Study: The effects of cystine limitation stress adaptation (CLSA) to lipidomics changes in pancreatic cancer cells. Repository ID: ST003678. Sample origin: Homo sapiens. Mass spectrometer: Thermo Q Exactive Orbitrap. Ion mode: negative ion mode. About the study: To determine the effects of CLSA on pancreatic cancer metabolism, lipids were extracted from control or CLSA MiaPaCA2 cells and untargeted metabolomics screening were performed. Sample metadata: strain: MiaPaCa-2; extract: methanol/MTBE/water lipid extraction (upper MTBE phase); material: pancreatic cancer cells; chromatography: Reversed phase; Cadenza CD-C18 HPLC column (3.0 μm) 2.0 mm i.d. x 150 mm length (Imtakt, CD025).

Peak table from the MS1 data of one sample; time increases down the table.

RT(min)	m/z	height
32.20	706.861	8.4e4
32.20	677.885	8.0e4
32.20	824.822	7.6e4
32.20	809.348	7.4e4
32.20	575.899	6.7e4
32.20	375.203	6.6e4
32.25	536.884	5.3e5
32.25	468.897	5.3e5
32.25	792.865	3.9e5
32.25	299.919	2.7e5
32.25	371.901	2.0e5
32.25	303.914	1.2e5
32.25	367.907	1.2e5
32.25	944.819	1.1e5
32.25	918.814	1.0e5
32.25	522.915	9.2e4
32.25	181.977	9.2e4
32.25	732.865	8.2e4
32.30	714.849	1.8e5
32.30	800.854	1.1e5
32.30	439.889	1.1e5
32.30	850.828	9.0e4
32.30	970.829	7.7e4
32.30	986.804	7.4e4
32.30	758.874	7.4e4
32.30	484.871	7.1e4
32.30	1012.805	6.9e4
32.34	400.910	5.0e5
32.34	740.850	3.5e5
32.34	281.026	6.9e4
32.34	182.989	6.3e4
32.37	604.873	4.1e5
32.37	766.865	2.4e5
32.37	876.829	1.4e5
32.37	539.787	1.1e5
32.37	996.829	1.0e5
32.37	386.940	9.4e4
32.37	620.849	6.5e4
32.37	475.887	5.9e4
32.37	526.856	5.7e4
32.37	821.847	5.5e4
32.40	264.934	4.0e5
32.40	630.889	3.0e5
32.40	196.948	1.2e5
32.40	725.880	8.3e4
32.45	672.861	2.9e5
32.45	470.896	5.6e4
32.49	621.865	7.6e4
32.49	416.884	7.2e4
32.49	719.865	5.5e4
32.49	552.857	4.8e4
32.49	255.026	4.8e4
32.52	756.831	7.6e4
32.52	145.925	4.9e4
32.63	299.919	4.0e5
32.63	367.907	2.5e5
32.63	232.932	2.0e5
32.63	233.931	1.5e5
32.63	303.914	1.4e5
32.63	207.932	1.4e5
32.63	435.895	1.3e5
32.63	192.930	1.0e5
32.63	229.937	8.4e4
32.63	444.973	7.0e4
32.63	376.170	5.0e4
32.63	353.025	5.0e4
32.79	436.192	4.9e4
32.83	261.134	5.2e4
